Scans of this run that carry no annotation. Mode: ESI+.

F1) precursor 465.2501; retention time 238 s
141.161 = 9, 207.066 = 8, 220.104 = 8, 227.125 = 100, 227.163 = 8, 242.079 = 9, 250.113 = 9, 251.126 = 8, 251.148 = 8, 261.109 = 65, 262.110 = 12, 371.248 = 8, 379.227 = 8, 463.232 = 10

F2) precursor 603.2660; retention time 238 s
105.038 = 7, 109.068 = 9, 112.971 = 6, 195.140 = 8, 237.100 = 7, 252.180 = 7, 261.107 = 22, 316.049 = 8, 351.207 = 11, 365.137 = 100, 366.132 = 27, 367.091 = 7, 401.183 = 7, 469.295 = 7

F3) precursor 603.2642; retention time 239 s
107.047 = 7, 163.074 = 7, 200.126 = 7, 219.061 = 7, 261.110 = 25, 308.163 = 7, 333.115 = 7, 341.153 = 8, 365.136 = 100, 365.280 = 6, 366.140 = 31, 367.141 = 8, 385.123 = 9, 599.530 = 7

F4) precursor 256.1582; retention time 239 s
105.034 = 17, 106.038 = 2, 163.076 = 100, 164.079 = 12, 165.081 = 3, 239.126 = 3

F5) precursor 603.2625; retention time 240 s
197.100 = 6, 204.984 = 8, 241.164 = 7, 261.110 = 15, 283.741 = 6, 303.037 = 6, 345.001 = 7, 357.190 = 6, 365.134 = 100, 366.137 = 34, 367.145 = 9, 384.125 = 8, 488.283 = 7, 600.285 = 7

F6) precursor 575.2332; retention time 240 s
160.020 = 9, 167.106 = 9, 193.006 = 17, 208.148 = 9, 234.182 = 10, 261.107 = 41, 262.113 = 10, 279.093 = 14, 288.226 = 10, 319.064 = 9, 337.105 = 100, 338.107 = 25, 365.165 = 9, 366.661 = 11

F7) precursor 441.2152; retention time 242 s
115.059 = 82, 129.061 = 75, 159.081 = 86, 163.078 = 75, 205.030 = 100, 233.191 = 82, 239.127 = 75, 253.099 = 79, 291.227 = 93, 372.263 = 86, 383.194 = 79, 402.207 = 75, 426.315 = 86, 439.199 = 79

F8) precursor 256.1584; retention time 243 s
105.033 = 22, 106.038 = 5, 117.091 = 17, 163.076 = 100, 164.078 = 9, 165.085 = 3, 239.128 = 8, 239.163 = 2, 240.132 = 2

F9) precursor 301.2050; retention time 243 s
101.060 = 14, 105.036 = 6, 111.042 = 7, 112.049 = 7, 129.053 = 6, 147.059 = 6, 257.196 = 6, 267.195 = 17, 269.192 = 6, 271.135 = 6, 281.045 = 6, 284.084 = 7, 299.139 = 14, 301.201 = 100

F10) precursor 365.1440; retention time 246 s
105.032 = 100, 123.046 = 39, 181.126 = 39, 187.147 = 37, 203.173 = 39, 243.061 = 51, 243.095 = 43, 256.110 = 45, 277.143 = 51, 296.884 = 53, 348.178 = 39, 363.155 = 39, 363.212 = 53, 363.319 = 45

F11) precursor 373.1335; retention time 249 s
130.052 = 3, 153.019 = 11, 163.074 = 3, 165.056 = 4, 241.099 = 4, 244.078 = 3, 299.057 = 5, 300.060 = 4, 315.088 = 7, 327.048 = 6, 343.078 = 8, 357.084 = 3, 358.106 = 5, 373.128 = 100

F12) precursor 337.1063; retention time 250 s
107.962 = 5, 125.096 = 5, 131.980 = 6, 183.092 = 6, 190.113 = 5, 194.139 = 6, 204.106 = 6, 207.088 = 6, 219.075 = 6, 301.202 = 5, 335.219 = 9, 337.103 = 100

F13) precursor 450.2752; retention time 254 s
125.096 = 9, 171.103 = 11, 189.112 = 28, 227.127 = 56, 228.134 = 12, 245.138 = 100, 246.143 = 25, 247.142 = 7, 397.224 = 32, 415.232 = 64, 416.234 = 30, 417.247 = 7, 447.265 = 8, 448.270 = 13

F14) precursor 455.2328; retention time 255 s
105.034 = 65, 154.054 = 65, 174.094 = 71, 189.067 = 68, 211.169 = 74, 215.074 = 68, 217.073 = 71, 261.104 = 100, 267.098 = 65, 267.130 = 85, 315.117 = 68, 319.167 = 71, 399.241 = 71, 438.298 = 68

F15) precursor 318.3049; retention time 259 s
128.078 = 59, 133.023 = 59, 150.063 = 62, 175.148 = 76, 191.112 = 62, 193.071 = 62, 250.075 = 79, 260.114 = 59, 261.106 = 100, 289.142 = 62, 299.173 = 65, 301.144 = 76, 315.198 = 62, 316.332 = 65

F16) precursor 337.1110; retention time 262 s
107.039 = 56, 151.009 = 47, 263.955 = 42, 296.158 = 56, 301.147 = 47, 317.195 = 42, 319.273 = 44, 334.293 = 44, 335.127 = 49, 335.184 = 100, 335.246 = 40

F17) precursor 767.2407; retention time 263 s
229.135 = 6, 365.061 = 11, 366.065 = 7, 370.872 = 7, 395.108 = 100, 395.208 = 7, 396.113 = 31, 397.120 = 8, 438.926 = 6, 680.644 = 8, 719.196 = 6, 720.433 = 6, 749.201 = 7, 767.250 = 8

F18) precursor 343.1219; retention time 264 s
105.034 = 12, 125.024 = 12, 153.019 = 17, 163.076 = 35, 178.999 = 7, 181.016 = 6, 200.132 = 8, 211.134 = 8, 257.085 = 7, 285.075 = 9, 313.067 = 16, 314.072 = 8, 315.074 = 7, 343.119 = 100

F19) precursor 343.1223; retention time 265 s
105.033 = 10, 133.066 = 10, 153.019 = 10, 163.076 = 21, 164.077 = 5, 181.011 = 4, 199.025 = 7, 242.059 = 5, 268.073 = 4, 285.077 = 4, 313.071 = 8, 328.095 = 4, 341.274 = 5, 343.118 = 100

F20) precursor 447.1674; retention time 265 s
115.079 = 87, 127.108 = 74, 169.084 = 87, 177.124 = 74, 195.060 = 74, 207.105 = 68, 235.202 = 65, 241.155 = 65, 251.152 = 65, 253.144 = 74, 337.119 = 94, 361.664 = 100, 390.220 = 68, 411.277 = 71

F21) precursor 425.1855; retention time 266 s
129.091 = 100, 130.094 = 18, 131.095 = 6, 147.102 = 28, 148.103 = 13, 185.110 = 7, 193.012 = 38, 194.016 = 9, 211.022 = 9, 279.084 = 15, 351.155 = 7, 393.267 = 8, 407.165 = 10, 423.128 = 9

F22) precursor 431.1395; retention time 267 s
287.055 = 12, 297.043 = 4, 329.066 = 5, 340.059 = 7, 341.063 = 4, 342.068 = 4, 343.046 = 5, 357.065 = 5, 358.063 = 4, 385.053 = 4, 386.059 = 3, 401.089 = 5, 416.111 = 6, 431.133 = 100

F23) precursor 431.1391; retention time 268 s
169.089 = 9, 256.081 = 9, 287.046 = 14, 304.073 = 9, 329.067 = 9, 339.052 = 9, 340.059 = 13, 343.045 = 14, 371.025 = 10, 373.108 = 10, 385.052 = 12, 413.239 = 9, 429.247 = 10, 431.134 = 100

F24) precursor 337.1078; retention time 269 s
111.119 = 100, 149.099 = 76, 161.028 = 76, 183.098 = 96, 187.098 = 92, 239.971 = 68, 246.092 = 80, 265.148 = 84, 278.040 = 88, 279.953 = 76, 317.184 = 100, 318.865 = 80, 335.125 = 72, 335.216 = 96

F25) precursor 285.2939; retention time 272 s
106.087 = 4, 240.233 = 56, 241.234 = 13, 285.290 = 100

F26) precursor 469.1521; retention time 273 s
149.058 = 8, 173.012 = 10, 249.174 = 8, 255.144 = 8, 339.188 = 9, 387.257 = 11, 405.892 = 9, 406.212 = 9, 425.118 = 23, 426.128 = 11, 428.114 = 9, 431.159 = 9, 451.224 = 9, 469.146 = 100

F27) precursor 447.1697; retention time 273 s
105.032 = 42, 120.043 = 42, 149.027 = 40, 149.058 = 100, 149.097 = 44, 170.083 = 39, 241.143 = 44, 242.156 = 42, 249.142 = 39, 319.075 = 39, 409.265 = 54, 413.249 = 42, 429.245 = 40, 445.257 = 53

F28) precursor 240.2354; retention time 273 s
98.053 = 2, 105.032 = 4, 106.035 = 2, 109.097 = 2, 163.075 = 11, 164.083 = 2, 171.075 = 2, 183.182 = 2, 200.197 = 2, 209.078 = 2, 222.959 = 2, 224.169 = 2, 238.188 = 2, 240.233 = 100

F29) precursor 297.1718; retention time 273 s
107.048 = 71, 107.092 = 66, 135.120 = 51, 160.993 = 51, 165.161 = 46, 169.047 = 54, 170.109 = 59, 240.232 = 80, 255.121 = 100, 257.251 = 80, 261.181 = 49, 275.271 = 63, 278.100 = 54, 289.176 = 59

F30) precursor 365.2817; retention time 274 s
117.092 = 3, 126.051 = 4, 175.040 = 3, 262.212 = 20, 263.220 = 6, 269.227 = 3, 307.271 = 16, 308.271 = 3, 309.281 = 5, 317.192 = 3, 321.285 = 5, 345.815 = 3, 363.248 = 5, 365.277 = 100

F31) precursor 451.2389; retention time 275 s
103.015 = 6, 157.059 = 6, 175.004 = 9, 181.062 = 5, 189.089 = 6, 193.013 = 26, 243.076 = 6, 305.156 = 5, 347.139 = 6, 365.161 = 26, 365.283 = 7, 399.227 = 6, 449.254 = 13, 451.233 = 100

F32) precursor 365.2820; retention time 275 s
125.001 = 16, 126.057 = 32, 147.053 = 16, 155.092 = 18, 176.004 = 16, 193.017 = 35, 193.085 = 16, 194.017 = 16, 234.968 = 16, 246.061 = 19, 262.216 = 31, 263.214 = 16, 307.278 = 25, 365.280 = 100

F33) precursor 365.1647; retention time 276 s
132.975 = 14, 147.118 = 15, 157.124 = 13, 165.018 = 22, 165.080 = 15, 171.106 = 17, 175.074 = 15, 193.012 = 100, 193.054 = 15, 211.021 = 16, 223.099 = 17, 279.080 = 22, 283.126 = 14, 363.323 = 14

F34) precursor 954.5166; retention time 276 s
127.072 = 3, 193.012 = 7, 205.124 = 2, 365.156 = 3, 405.153 = 12, 451.236 = 4, 452.229 = 2, 469.240 = 5, 488.216 = 2, 491.226 = 100, 492.228 = 14

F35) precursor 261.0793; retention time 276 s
155.011 = 44, 170.192 = 51, 175.002 = 100, 176.006 = 56, 182.117 = 66, 197.011 = 54, 201.078 = 51, 209.162 = 46, 222.057 = 39, 241.204 = 46, 259.098 = 41

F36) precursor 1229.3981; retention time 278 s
395.074 = 19, 396.079 = 10, 410.097 = 21, 411.098 = 5, 425.120 = 100, 426.125 = 28, 427.126 = 6, 443.132 = 2, 827.252 = 59, 828.256 = 28, 829.257 = 15

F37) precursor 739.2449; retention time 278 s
98.981 = 9, 117.071 = 9, 133.094 = 9, 335.219 = 100, 336.220 = 13, 337.105 = 42, 338.107 = 24, 395.078 = 29, 425.119 = 80, 426.125 = 19, 467.239 = 10, 536.055 = 10, 623.061 = 9, 697.208 = 9

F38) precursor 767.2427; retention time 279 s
117.075 = 7, 293.169 = 12, 335.055 = 11, 337.871 = 8, 365.056 = 8, 365.101 = 100, 366.105 = 17, 366.137 = 9, 367.106 = 11, 395.069 = 19, 410.099 = 9, 425.120 = 74, 426.126 = 20, 730.904 = 7

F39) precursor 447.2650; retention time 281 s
119.081 = 17, 129.055 = 15, 215.128 = 100, 216.133 = 43, 217.132 = 21, 227.125 = 12, 301.202 = 79, 302.200 = 13, 309.124 = 11, 343.173 = 14, 393.087 = 23, 429.247 = 80, 430.251 = 29, 431.268 = 13

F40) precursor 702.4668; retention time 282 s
105.069 = 12, 111.119 = 8, 231.038 = 7, 280.263 = 18, 280.296 = 7, 288.292 = 9, 298.275 = 23, 300.840 = 8, 316.284 = 100, 317.289 = 28, 318.285 = 7, 409.153 = 9, 457.377 = 7, 530.000 = 8

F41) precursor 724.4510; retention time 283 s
119.086 = 6, 163.075 = 7, 205.124 = 6, 231.122 = 7, 231.978 = 7, 235.096 = 6, 316.279 = 14, 335.217 = 12, 337.115 = 12, 381.135 = 7, 395.204 = 7, 409.161 = 100, 410.162 = 29, 411.171 = 9

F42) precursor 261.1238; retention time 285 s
140.076 = 85, 155.015 = 100, 161.048 = 59, 200.067 = 71, 205.979 = 62, 207.177 = 62, 222.055 = 38, 225.021 = 62, 242.249 = 71, 259.093 = 71

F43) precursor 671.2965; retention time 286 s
106.072 = 2, 120.086 = 2, 135.120 = 2, 142.074 = 2, 199.025 = 2, 218.111 = 2, 337.104 = 4, 338.167 = 2, 415.229 = 2, 478.288 = 2, 543.236 = 3, 669.270 = 8, 669.370 = 3, 671.287 = 100

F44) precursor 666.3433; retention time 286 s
111.045 = 14, 125.059 = 16, 127.072 = 17, 142.081 = 11, 155.068 = 80, 173.081 = 25, 199.101 = 11, 217.105 = 14, 279.039 = 11, 347.193 = 11, 649.306 = 100, 650.305 = 39, 651.315 = 11, 652.315 = 12

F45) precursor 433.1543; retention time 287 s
165.057 = 3, 289.069 = 5, 314.036 = 4, 327.049 = 4, 329.065 = 6, 339.052 = 3, 341.064 = 6, 345.061 = 9, 357.062 = 5, 360.083 = 5, 403.096 = 4, 418.122 = 7, 431.133 = 22, 433.148 = 100

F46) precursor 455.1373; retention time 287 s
95.050 = 35, 98.987 = 35, 142.942 = 35, 181.131 = 37, 194.125 = 35, 215.036 = 37, 333.670 = 41, 355.108 = 35, 411.982 = 37, 425.090 = 100, 439.263 = 37, 440.103 = 97, 441.113 = 75, 453.112 = 75

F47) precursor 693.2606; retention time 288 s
261.108 = 100, 262.110 = 30, 317.064 = 12, 382.059 = 11, 407.194 = 9, 410.068 = 12, 425.083 = 12, 455.131 = 92, 456.135 = 37, 457.139 = 11, 481.262 = 11, 616.023 = 9, 655.348 = 9, 667.708 = 10

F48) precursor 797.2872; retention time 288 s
318.017 = 9, 365.135 = 100, 366.136 = 44, 367.109 = 12, 425.087 = 7, 440.104 = 9, 455.129 = 50, 456.133 = 16, 549.342 = 7, 636.055 = 7, 639.102 = 8, 701.808 = 9, 705.579 = 9, 784.439 = 8

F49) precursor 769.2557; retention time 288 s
111.041 = 7, 181.067 = 7, 323.887 = 7, 335.219 = 100, 336.223 = 18, 337.105 = 84, 337.225 = 15, 338.106 = 22, 423.134 = 7, 425.077 = 14, 455.128 = 57, 456.130 = 21, 509.706 = 7, 742.765 = 7

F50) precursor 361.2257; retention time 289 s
105.033 = 17, 129.053 = 40, 129.091 = 100, 130.097 = 14, 147.067 = 11, 163.075 = 28, 197.120 = 20, 215.129 = 66, 216.128 = 16, 226.217 = 10, 301.195 = 17, 302.202 = 10, 343.218 = 23, 344.212 = 14

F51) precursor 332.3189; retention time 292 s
93.071 = 8, 102.090 = 13, 105.035 = 8, 123.119 = 8, 149.059 = 26, 155.112 = 8, 169.127 = 7, 179.106 = 7, 212.075 = 7, 270.046 = 7, 273.172 = 7, 304.035 = 7, 315.222 = 7, 332.316 = 100

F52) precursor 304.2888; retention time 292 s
99.055 = 6, 113.062 = 5, 144.103 = 6, 170.189 = 5, 228.101 = 7, 242.104 = 6, 256.261 = 13, 260.271 = 7, 267.192 = 6, 280.146 = 5, 286.272 = 11, 287.287 = 5, 302.277 = 5, 304.284 = 100

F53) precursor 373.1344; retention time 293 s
135.047 = 59, 183.028 = 32, 211.023 = 57, 228.047 = 37, 229.046 = 39, 250.069 = 27, 254.065 = 39, 268.076 = 31, 271.059 = 57, 300.064 = 38, 313.066 = 49, 326.116 = 29, 343.082 = 100, 358.106 = 87

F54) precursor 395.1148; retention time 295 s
121.100 = 21, 151.073 = 23, 192.089 = 18, 321.227 = 18, 332.060 = 20, 365.062 = 78, 366.064 = 30, 372.225 = 20, 375.250 = 19, 377.271 = 27, 380.089 = 100, 381.095 = 21, 385.650 = 23, 393.223 = 29

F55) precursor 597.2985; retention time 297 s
101.061 = 18, 129.057 = 14, 193.014 = 30, 215.128 = 37, 279.085 = 33, 280.096 = 12, 301.201 = 100, 302.202 = 23, 319.213 = 32, 365.159 = 13, 493.207 = 25, 579.281 = 54, 580.288 = 17, 595.306 = 19

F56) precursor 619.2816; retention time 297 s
101.059 = 43, 128.080 = 55, 255.099 = 47, 303.118 = 78, 304.118 = 45, 307.107 = 47, 337.105 = 100, 355.210 = 51, 358.123 = 43, 405.239 = 51, 470.114 = 51, 477.197 = 76, 508.576 = 49, 584.333 = 49

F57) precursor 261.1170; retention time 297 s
119.086 = 47, 123.077 = 53, 132.044 = 49, 143.102 = 53, 155.015 = 56, 157.012 = 44, 162.006 = 42, 175.132 = 42, 200.070 = 100, 230.099 = 64, 232.109 = 60, 242.020 = 44, 254.081 = 47, 259.094 = 47

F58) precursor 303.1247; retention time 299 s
112.119 = 4, 113.067 = 5, 129.973 = 4, 153.090 = 4, 161.099 = 4, 210.905 = 4, 233.088 = 4, 244.131 = 4, 255.201 = 4, 283.042 = 4, 301.142 = 4, 303.120 = 100

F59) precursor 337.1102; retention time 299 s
105.034 = 47, 127.110 = 47, 139.148 = 43, 151.082 = 45, 158.067 = 43, 165.072 = 43, 198.104 = 55, 229.999 = 43, 309.128 = 69, 318.122 = 88, 321.148 = 43, 334.216 = 51, 335.099 = 45, 335.223 = 100

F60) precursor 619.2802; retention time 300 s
125.103 = 11, 128.146 = 10, 175.111 = 10, 176.138 = 17, 197.117 = 10, 245.026 = 11, 261.110 = 13, 337.101 = 15, 356.094 = 10, 580.010 = 11, 581.390 = 14, 607.252 = 10, 609.561 = 13, 619.272 = 100

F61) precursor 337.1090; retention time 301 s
144.050 = 7, 148.016 = 7, 173.133 = 6, 299.081 = 7, 311.194 = 7, 317.092 = 7, 320.230 = 6, 321.319 = 6, 333.188 = 6, 335.121 = 6, 335.214 = 11, 337.105 = 100

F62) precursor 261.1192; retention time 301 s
89.109 = 100, 101.950 = 40, 109.102 = 33, 201.078 = 37, 217.041 = 50, 244.131 = 37, 259.090 = 37

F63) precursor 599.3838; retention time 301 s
175.135 = 7, 193.012 = 11, 207.105 = 4, 215.127 = 8, 279.089 = 4, 301.199 = 7, 311.183 = 100, 312.187 = 19, 313.191 = 7, 365.148 = 5, 493.205 = 8, 579.282 = 10, 596.345 = 5, 597.360 = 5

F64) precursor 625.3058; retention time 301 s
209.052 = 9, 227.129 = 10, 227.174 = 9, 241.075 = 9, 311.183 = 100, 312.187 = 12, 333.207 = 9, 335.211 = 10, 337.106 = 52, 339.111 = 9, 453.249 = 9, 515.314 = 9, 529.281 = 10, 591.264 = 10

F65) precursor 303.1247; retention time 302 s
111.045 = 64, 113.060 = 21, 129.055 = 79, 185.117 = 85, 197.118 = 18, 215.125 = 26, 233.140 = 18, 237.112 = 18, 249.139 = 19, 271.188 = 100, 281.165 = 21, 283.179 = 21, 285.270 = 19, 301.147 = 19

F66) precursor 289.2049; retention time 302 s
101.061 = 9, 111.043 = 62, 129.055 = 100, 130.056 = 10, 147.063 = 15, 157.120 = 7, 185.118 = 62, 186.120 = 14, 215.131 = 20, 268.268 = 12, 269.267 = 32, 270.271 = 8, 271.192 = 18, 272.194 = 8

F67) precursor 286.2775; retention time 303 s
105.034 = 6, 109.097 = 5, 111.045 = 6, 121.102 = 5, 129.054 = 14, 147.060 = 6, 185.121 = 10, 197.199 = 6, 203.126 = 6, 235.209 = 6, 238.257 = 10, 268.264 = 100, 269.270 = 35, 271.188 = 8

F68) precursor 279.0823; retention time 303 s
95.051 = 5, 105.034 = 13, 105.069 = 5, 131.052 = 5, 152.064 = 8, 153.067 = 5, 153.093 = 4, 163.077 = 12, 169.063 = 6, 182.077 = 5, 201.161 = 5, 251.046 = 100, 252.050 = 7, 258.157 = 5

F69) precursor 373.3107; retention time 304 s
111.008 = 7, 125.099 = 8, 129.020 = 6, 149.059 = 9, 185.127 = 9, 198.095 = 7, 241.152 = 8, 254.248 = 100, 254.299 = 6, 255.252 = 31, 317.674 = 8, 357.236 = 7, 371.246 = 8, 373.308 = 77

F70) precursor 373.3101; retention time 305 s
105.033 = 7, 139.080 = 8, 149.061 = 7, 171.099 = 7, 237.066 = 8, 254.247 = 100, 255.251 = 14, 285.123 = 7, 287.930 = 8, 319.146 = 7, 329.122 = 7, 340.684 = 8, 357.071 = 7, 371.326 = 7

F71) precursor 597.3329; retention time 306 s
175.004 = 21, 193.015 = 25, 197.118 = 14, 215.128 = 16, 261.075 = 18, 262.074 = 13, 301.197 = 21, 407.133 = 40, 475.194 = 100, 476.191 = 30, 493.199 = 18, 577.333 = 16, 579.283 = 22, 595.340 = 40

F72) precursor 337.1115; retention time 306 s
99.052 = 53, 144.076 = 47, 171.085 = 44, 218.117 = 56, 237.143 = 44, 256.136 = 47, 272.148 = 60, 275.089 = 47, 284.093 = 47, 294.174 = 49, 308.192 = 44, 335.131 = 51, 335.191 = 72, 335.220 = 100

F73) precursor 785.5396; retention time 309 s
211.205 = 4, 268.264 = 100, 269.267 = 17, 371.327 = 96, 372.330 = 25, 373.332 = 3

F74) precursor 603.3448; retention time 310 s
125.096 = 8, 135.078 = 8, 153.091 = 8, 227.128 = 56, 228.133 = 8, 245.138 = 7, 397.223 = 39, 398.220 = 9, 415.232 = 100, 416.238 = 19, 567.314 = 59, 568.321 = 18, 585.327 = 53, 586.332 = 13

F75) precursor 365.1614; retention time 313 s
181.035 = 73, 225.141 = 85, 243.099 = 92, 247.032 = 85, 275.195 = 77, 284.090 = 77, 286.060 = 100, 306.157 = 88, 321.198 = 77, 330.070 = 85, 351.181 = 77, 363.174 = 88

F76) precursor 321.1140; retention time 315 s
111.043 = 72, 157.096 = 66, 185.129 = 72, 197.092 = 69, 206.045 = 66, 219.031 = 76, 223.129 = 69, 250.072 = 66, 259.174 = 66, 305.174 = 66, 319.156 = 100

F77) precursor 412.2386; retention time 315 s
91.053 = 5, 111.046 = 7, 119.086 = 100, 120.088 = 6, 133.065 = 8, 135.078 = 17, 177.089 = 10, 195.103 = 5, 201.106 = 6, 209.006 = 6, 215.066 = 5, 281.139 = 5, 379.247 = 6, 402.155 = 6

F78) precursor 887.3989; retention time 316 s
169.099 = 3, 261.078 = 3, 377.194 = 3, 427.234 = 3, 437.206 = 5, 463.931 = 3, 503.487 = 3, 518.049 = 3, 533.244 = 3, 843.351 = 3, 866.407 = 4, 874.911 = 3, 884.439 = 3, 887.390 = 100

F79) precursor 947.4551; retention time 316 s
131.086 = 6, 152.037 = 4, 160.083 = 4, 227.126 = 5, 259.135 = 5, 437.192 = 44, 438.198 = 17, 441.224 = 5, 447.163 = 10, 466.882 = 5, 514.336 = 5, 533.235 = 100, 534.237 = 24, 641.618 = 5

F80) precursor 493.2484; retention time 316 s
103.017 = 5, 109.066 = 5, 121.097 = 5, 147.007 = 5, 175.002 = 17, 185.116 = 5, 193.010 = 10, 201.168 = 5, 206.128 = 5, 250.242 = 7, 261.077 = 12, 407.170 = 18, 475.336 = 5, 493.241 = 100

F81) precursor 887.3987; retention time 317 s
91.050 = 8, 117.069 = 8, 262.017 = 10, 349.195 = 8, 396.957 = 8, 525.264 = 8, 533.235 = 9, 552.656 = 8, 602.660 = 11, 727.730 = 8, 735.663 = 8, 866.402 = 11, 885.449 = 11, 887.388 = 100

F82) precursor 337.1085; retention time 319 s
97.969 = 3, 151.095 = 3, 164.075 = 2, 181.080 = 3, 181.121 = 3, 213.148 = 2, 215.127 = 2, 238.090 = 3, 258.767 = 3, 313.685 = 2, 317.209 = 2, 321.961 = 3, 335.219 = 23, 337.105 = 100

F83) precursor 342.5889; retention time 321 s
105.034 = 100, 106.037 = 15, 149.060 = 88, 150.063 = 21, 150.988 = 9, 163.074 = 36, 214.984 = 8, 239.000 = 12, 265.014 = 27, 267.014 = 27, 283.024 = 30, 285.028 = 14, 340.119 = 21, 341.083 = 12

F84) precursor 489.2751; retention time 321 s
105.034 = 13, 149.060 = 9, 160.990 = 7, 179.002 = 6, 197.013 = 6, 215.023 = 3, 334.098 = 100, 335.098 = 8

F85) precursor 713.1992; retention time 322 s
149.059 = 17, 160.989 = 15, 197.012 = 12, 215.024 = 15, 234.009 = 9, 267.048 = 14, 283.089 = 9, 399.077 = 100, 400.077 = 17, 411.059 = 10, 417.084 = 41, 418.074 = 19, 526.272 = 10, 556.153 = 17

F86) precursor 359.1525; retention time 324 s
105.034 = 31, 133.090 = 5, 135.082 = 10, 147.118 = 6, 149.060 = 75, 150.066 = 12, 151.071 = 6, 155.015 = 6, 163.045 = 6, 163.076 = 100, 164.079 = 21, 258.051 = 7, 261.114 = 5, 284.050 = 5

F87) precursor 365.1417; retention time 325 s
109.099 = 56, 159.104 = 56, 162.132 = 49, 222.040 = 46, 226.093 = 61, 235.103 = 66, 275.200 = 51, 302.232 = 63, 321.074 = 59, 323.160 = 100, 341.131 = 49, 345.231 = 59, 347.269 = 51, 363.163 = 49

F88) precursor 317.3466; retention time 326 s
97.066 = 3, 105.034 = 31, 137.094 = 3, 141.170 = 4, 147.118 = 3, 149.060 = 100, 150.063 = 19, 161.134 = 4, 165.131 = 5, 221.234 = 4, 245.223 = 5, 263.240 = 5, 281.253 = 5, 296.145 = 3

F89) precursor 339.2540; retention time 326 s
142.961 = 2, 160.917 = 2, 237.219 = 2, 276.861 = 2, 305.246 = 2, 337.105 = 100, 337.232 = 3

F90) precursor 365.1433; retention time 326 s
141.090 = 61, 198.050 = 53, 243.090 = 47, 244.187 = 61, 249.161 = 71, 250.085 = 66, 289.145 = 50, 296.107 = 53, 298.201 = 63, 319.114 = 55, 323.166 = 63, 341.238 = 55, 363.213 = 100

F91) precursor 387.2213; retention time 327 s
91.058 = 6, 107.048 = 6, 117.073 = 6, 132.057 = 6, 135.080 = 15, 147.079 = 9, 173.096 = 25, 191.107 = 100, 192.109 = 17, 237.149 = 76, 238.152 = 10, 252.114 = 7, 282.282 = 5, 369.203 = 7

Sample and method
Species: Homo sapiens
Mass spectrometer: maXis
This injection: material: skin swab
Dataset: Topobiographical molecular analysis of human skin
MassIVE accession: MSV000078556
